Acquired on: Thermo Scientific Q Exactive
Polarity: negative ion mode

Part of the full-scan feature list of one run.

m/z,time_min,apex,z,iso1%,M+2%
76.970,1.05,2.9e4,-,-,-
159.939,1.07,2.8e5,-,-,-
204.942,1.07,3.1e4,-,-,-
134.895,1.07,2.9e4,-,-,-
157.872,1.08,3.6e4,-,-,-
99.926,1.09,2.2e5,-,-,-
167.037,1.09,1.4e5,-,-,-
143.916,1.09,9.0e4,-,-,-
161.936,1.10,1.0e5,-,-,-
142.925,1.10,8.9e4,-,-,-
626.271,1.11,3.0e5,1,28,-
117.929,1.11,1.5e5,-,-,-
668.281,1.11,1.2e5,-,-,-
820.187,1.11,1.1e5,-,-,-
114.934,1.11,7.4e4,-,-,-
672.150,1.12,2.5e5,-,-,-
598.130,1.12,2.4e5,-,-,-
746.168,1.12,2.1e5,-,-,-
74.990,1.13,2.8e5,-,-,-
443.248,1.13,2.8e5,-,-,-
534.302,1.13,2.6e5,-,-,-
865.502,1.13,2.0e5,-,-,-
507.085,1.13,1.9e5,-,-,-
735.118,1.13,8.8e4,-,-,-
283.111,1.13,7.2e4,-,-,-
226.062,1.13,6.1e4,-,-,-
655.421,1.14,3.3e5,1,41,-
141.071,1.14,3.2e5,-,-,-
167.020,1.14,2.6e5,-,-,-
722.599,1.14,2.6e5,-,-,-
242.056,1.14,2.3e5,-,-,-
92.022,1.14,2.1e5,-,-,-
671.107,1.14,1.7e5,-,-,-
436.272,1.14,1.7e5,-,-,-
581.049,1.14,1.6e5,-,-,-
433.140,1.14,1.4e5,-,-,-
347.171,1.14,1.1e5,-,-,-
317.072,1.14,9.9e4,-,-,-
483.222,1.14,9.0e4,-,-,-
316.075,1.15,2.6e5,-,-,-
607.094,1.15,2.1e5,-,-,-
451.306,1.15,2.1e5,-,-,-
455.191,1.15,2.0e5,-,-,-
409.226,1.15,1.9e5,-,-,-
445.084,1.15,1.5e5,-,-,-
543.081,1.15,1.4e5,-,-,-
456.274,1.15,1.3e5,-,-,-
505.051,1.15,1.3e5,-,-,-
91.957,1.15,1.1e5,-,-,-
412.192,1.15,1.1e5,-,-,-
672.138,1.16,3.1e5,-,-,-
431.032,1.16,1.7e5,-,-,-
462.351,1.16,1.5e5,-,-,-
441.303,1.16,1.3e5,-,-,-
435.063,1.16,1.2e5,-,-,-
449.043,1.16,1.1e5,-,-,-
362.191,1.16,1.0e5,-,-,-
337.205,1.16,9.6e4,-,-,-
100.737,1.16,9.0e4,-,-,-
413.272,1.17,2.9e5,-,-,-
239.177,1.17,2.0e5,-,-,-
685.543,1.17,1.8e5,-,-,-
443.319,1.17,1.6e5,-,-,-
279.164,1.17,1.5e5,-,-,-
372.275,1.17,1.5e5,-,-,-
479.070,1.17,1.4e5,-,-,-
475.224,1.17,1.4e5,-,-,-
508.030,1.17,1.3e5,-,-,-
817.501,1.17,1.3e5,-,-,-
353.216,1.17,1.2e5,-,-,-
93.019,1.17,1.2e5,-,-,-
93.973,1.17,8.0e4,-,-,-
282.995,1.17,4.7e4,-,-,-
250.145,1.18,2.7e5,-,-,-
353.200,1.18,2.2e5,-,-,-
395.244,1.18,1.9e5,-,-,-
239.179,1.18,1.6e5,-,-,-
344.174,1.18,1.5e5,-,-,-
376.271,1.18,1.4e5,-,-,-
316.079,1.18,1.1e5,-,-,-
461.312,1.18,1.1e5,-,-,-
428.290,1.18,9.4e4,-,-,-
892.605,1.18,8.1e4,-,-,-
866.592,1.19,3.1e5,1,64,-
375.025,1.19,2.8e5,-,-,-
315.082,1.19,2.4e5,-,-,-
764.524,1.19,2.2e5,-,-,-
205.160,1.19,1.9e5,-,-,-
653.301,1.19,1.7e5,-,-,-
455.319,1.19,1.7e5,-,-,-
367.358,1.19,1.6e5,-,-,-
669.163,1.19,1.5e5,-,-,-
766.538,1.19,1.5e5,-,-,-
404.302,1.19,1.4e5,-,-,-
352.213,1.19,1.4e5,-,-,-
670.541,1.19,1.4e5,-,-,-
434.066,1.19,1.3e5,-,-,-
357.014,1.20,2.6e5,-,-,-
507.030,1.20,2.5e5,-,-,-
405.286,1.20,2.4e5,-,-,-
339.327,1.20,2.2e5,-,-,-
738.508,1.20,2.1e5,-,-,-
762.508,1.20,2.1e5,-,-,-
241.063,1.20,2.0e5,-,-,-
249.150,1.20,1.4e5,-,-,-
319.231,1.20,1.3e5,-,-,-
323.169,1.20,1.3e5,-,-,-
299.081,1.20,1.2e5,-,-,-
156.001,1.20,1.1e5,-,-,-
321.174,1.21,3.2e5,-,-,-
315.058,1.21,2.8e5,-,-,-
466.302,1.21,2.4e5,-,-,-
238.941,1.21,2.0e5,-,-,-
415.288,1.21,1.8e5,-,-,-
467.243,1.21,1.8e5,-,-,-
305.049,1.21,1.6e5,-,-,-
243.069,1.21,1.6e5,-,-,-
273.127,1.21,1.6e5,-,-,-
365.342,1.21,1.5e5,-,-,-
325.311,1.21,1.4e5,-,-,-
413.291,1.21,1.4e5,-,-,-
432.221,1.21,1.3e5,-,-,-
353.306,1.21,1.3e5,-,-,-
377.004,1.22,2.4e5,-,-,-
358.993,1.22,2.3e5,-,-,-
363.202,1.22,1.5e5,-,-,-
226.007,1.22,1.4e5,-,-,-
227.004,1.22,1.1e5,-,-,-
203.032,1.22,8.5e4,-,-,-
301.006,1.23,3.2e5,-,-,-
356.190,1.23,3.1e5,-,-,-
339.290,1.23,2.8e5,-,-,-
354.175,1.23,2.2e5,-,-,-
315.254,1.24,2.8e5,-,-,-
375.035,1.24,2.5e5,-,-,-
241.217,1.24,2.4e5,-,-,-
295.228,1.24,2.4e5,-,-,-
447.134,1.24,2.2e5,-,-,-
480.309,1.24,2.2e5,-,-,-
253.217,1.24,2.1e5,-,-,-
265.075,1.24,2.0e5,-,-,-
313.275,1.24,1.9e5,-,-,-
541.082,1.24,1.6e5,-,-,-
357.192,1.24,1.3e5,-,-,-
369.301,1.24,1.1e5,-,-,-
304.159,1.24,3.2e5,-,-,-
236.105,1.24,3.1e5,-,-,-
602.346,1.24,3.0e5,-,-,-
272.169,1.24,3.0e5,-,-,-
320.169,1.24,2.9e5,-,-,-
451.214,1.24,2.9e5,-,-,-
221.155,1.24,2.8e5,-,-,-
291.164,1.24,2.7e5,-,-,-
286.185,1.24,2.6e5,-,-,-
195.139,1.24,2.0e5,-,-,-
305.161,1.24,1.9e5,-,-,-
257.176,1.24,1.9e5,-,-,-
391.197,1.24,1.9e5,-,-,-
236.096,1.24,1.9e5,-,-,-
329.161,1.24,1.8e5,-,-,-
355.285,1.24,1.7e5,-,-,-
375.203,1.24,1.7e5,-,-,-
285.171,1.24,1.6e5,-,-,-
235.170,1.24,1.6e5,-,-,-
327.254,1.24,1.6e5,-,-,-
257.103,1.24,1.6e5,-,-,-
241.181,1.24,1.5e5,-,-,-
578.346,1.24,1.5e5,-,-,-
365.182,1.24,1.5e5,-,-,-
283.192,1.24,1.4e5,-,-,-
329.190,1.24,1.3e5,-,-,-
289.166,1.24,1.3e5,-,-,-
341.270,1.24,1.1e5,-,-,-
407.229,1.24,1.1e5,-,-,-
137.991,1.24,1.0e5,-,-,-
317.160,1.25,3.2e5,-,-,-
335.171,1.25,2.9e5,-,-,-
275.150,1.25,2.8e5,-,-,-
285.207,1.25,2.1e5,-,-,-
303.145,1.25,2.1e5,-,-,-
253.145,1.25,2.1e5,-,-,-
229.108,1.25,1.9e5,-,-,-
227.165,1.25,1.5e5,-,-,-
180.034,1.25,1.5e5,-,-,-
241.108,1.25,1.5e5,-,-,-
389.218,1.25,1.4e5,-,-,-
229.144,1.25,1.4e5,-,-,-
243.160,1.25,1.4e5,-,-,-
373.187,1.25,1.3e5,-,-,-
345.155,1.25,1.2e5,-,-,-
301.129,1.25,1.1e5,-,-,-
154.947,1.25,9.3e4,-,-,-
187.134,1.25,8.9e4,-,-,-
236.971,1.26,2.6e5,-,-,-
315.145,1.26,2.5e5,-,-,-
331.176,1.26,2.4e5,-,-,-
99.009,1.26,2.3e5,-,-,-
347.171,1.26,2.1e5,-,-,-
231.124,1.26,2.0e5,-,-,-
211.134,1.26,1.8e5,-,-,-
